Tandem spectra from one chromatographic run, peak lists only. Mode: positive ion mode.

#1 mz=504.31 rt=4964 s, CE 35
364.35 | 999
363.34 | 160
487.29 | 82

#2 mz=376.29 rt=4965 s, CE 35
358.54 | 999
359.26 | 693
341.21 | 507
327.19 | 369
339.89 | 210
138.98 | 171
344.66 | 157
298.65 | 119
285.13 | 117
263.21 | 101

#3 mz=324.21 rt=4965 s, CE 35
268.22 | 999
306.22 | 47
212.12 | 43

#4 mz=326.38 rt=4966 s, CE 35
186.19 | 999
187.28 | 216
309.24 | 205
184.30 | 35
281.24 | 23

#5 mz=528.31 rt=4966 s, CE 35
510.26 | 999
511.33 | 816
387.35 | 566
388.43 | 475
467.34 | 50
313.31 | 43
356.48 | 33
314.34 | 29
468.36 | 25
484.73 | 21

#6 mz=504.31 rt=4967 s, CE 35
364.42 | 999
363.31 | 222
487.37 | 64
486.73 | 21

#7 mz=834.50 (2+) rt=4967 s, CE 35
740.49 | 999
1395.79 | 832
1123.59 | 507
604.36 | 343
605.26 | 159
468.34 | 155
816.49 | 149
1283.87 | 140
698.55 | 131
935.60 | 105

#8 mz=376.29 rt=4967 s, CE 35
358.30 | 999
341.23 | 931
359.15 | 670
340.48 | 417
236.18 | 399
330.27 | 369
367.19 | 352
315.43 | 306
327.00 | 286
213.05 | 282

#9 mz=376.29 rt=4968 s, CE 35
341.32 | 999
358.37 | 705
359.20 | 545
326.39 | 219
327.37 | 165
344.87 | 163
191.16 | 151
222.28 | 135
294.92 | 133
257.16 | 115

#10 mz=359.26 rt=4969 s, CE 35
341.35 | 999
251.31 | 303
265.26 | 71
323.16 | 56
303.30 | 48
237.23 | 34
233.17 | 30
247.16 | 29
218.17 | 29
296.42 | 27

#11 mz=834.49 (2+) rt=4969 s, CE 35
791.43 | 999
1395.85 | 941
740.61 | 765
604.47 | 571
1123.63 | 446
781.66 | 408
689.65 | 365
816.52 | 342
698.49 | 268
793.40 | 206

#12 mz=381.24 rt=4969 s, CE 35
363.37 | 999
362.75 | 130
321.26 | 111
284.42 | 66
272.33 | 45
279.26 | 44
240.01 | 42
340.00 | 41
293.36 | 32
357.77 | 29

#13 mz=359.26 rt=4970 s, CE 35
341.24 | 999
251.25 | 167
265.24 | 91
323.31 | 54
247.24 | 42
359.12 | 31
296.49 | 25
339.10 | 24

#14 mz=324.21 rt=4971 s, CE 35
268.17 | 999
306.26 | 41
212.13 | 25

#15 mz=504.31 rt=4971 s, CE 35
365.40 | 999
364.34 | 415
363.28 | 186
488.23 | 158
447.53 | 27
417.44 | 21

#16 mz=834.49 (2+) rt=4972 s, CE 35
740.75 | 999
1396.75 | 370
1395.64 | 355
698.41 | 292
816.73 | 222
604.24 | 212
1123.58 | 194
604.98 | 152
1274.96 | 94
785.45 | 91

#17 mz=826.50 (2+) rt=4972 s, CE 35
732.74 | 999
1379.72 | 734
596.66 | 412
690.42 | 288
1380.71 | 224
1107.49 | 197
1191.85 | 193
460.41 | 162
1192.75 | 152
1108.54 | 123

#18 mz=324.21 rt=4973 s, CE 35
268.21 | 999
306.23 | 68
212.03 | 20

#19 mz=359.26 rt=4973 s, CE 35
341.26 | 999
251.23 | 121
315.34 | 69
265.37 | 54
323.30 | 54
312.78 | 53
247.24 | 40
324.04 | 21
331.35 | 21

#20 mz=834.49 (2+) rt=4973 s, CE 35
740.49 | 999
1395.86 | 524
604.45 | 305
741.23 | 239
806.31 | 202
675.67 | 165
1377.81 | 162
468.42 | 141
698.53 | 108
544.05 | 83

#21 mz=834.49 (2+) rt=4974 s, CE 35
740.69 | 999
1395.68 | 433
604.36 | 326
1396.78 | 310
468.57 | 247
698.38 | 212
1123.50 | 137
741.72 | 116
689.57 | 112
1274.81 | 101

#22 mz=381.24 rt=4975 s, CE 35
363.36 | 999
362.71 | 68
339.95 | 50
301.23 | 43
249.20 | 40
323.25 | 35
321.82 | 34
220.75 | 29
257.29 | 22

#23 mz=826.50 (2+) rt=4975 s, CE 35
732.37 | 999
596.52 | 457
1379.80 | 390
1258.65 | 171
1107.29 | 169
554.44 | 165
1191.72 | 147
785.33 | 115
460.25 | 115
986.56 | 112

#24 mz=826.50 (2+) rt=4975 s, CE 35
732.64 | 999
596.52 | 496
1379.68 | 496
1380.74 | 436
808.68 | 339
690.61 | 292
460.68 | 272
1191.74 | 241
681.51 | 202
1108.51 | 194

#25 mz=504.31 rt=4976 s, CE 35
365.42 | 999
364.31 | 329
363.28 | 285
488.39 | 119
487.35 | 38
483.22 | 26
357.29 | 25
188.31 | 24

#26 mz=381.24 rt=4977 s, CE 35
363.26 | 999
249.15 | 57
266.64 | 32
364.36 | 28
208.98 | 26
219.19 | 21
316.35 | 21

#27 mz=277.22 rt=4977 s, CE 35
259.33 | 999
149.13 | 915
135.08 | 881
235.19 | 796
241.20 | 635
121.03 | 405
195.16 | 396
163.03 | 357
221.09 | 320
207.16 | 238

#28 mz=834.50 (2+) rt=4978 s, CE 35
740.69 | 999
698.44 | 557
1395.72 | 495
1396.72 | 430
604.64 | 334
816.36 | 159
1123.54 | 123
706.85 | 112
1343.92 | 112
1124.54 | 107

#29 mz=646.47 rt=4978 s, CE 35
629.24 | 999
302.72 | 121
503.31 | 54
221.11 | 49
554.78 | 40
541.33 | 38
380.78 | 37
627.74 | 36
259.03 | 35
602.43 | 34

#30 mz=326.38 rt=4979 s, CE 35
308.19 | 999
186.24 | 783
252.30 | 33
270.20 | 30
187.10 | 22

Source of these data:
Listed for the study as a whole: food metagenome, blank sample
MS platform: LTQ-FT (Thermo Fisher Scientific)
Run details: food: Cheese (Parmesan); organism: food metagenome
Dataset: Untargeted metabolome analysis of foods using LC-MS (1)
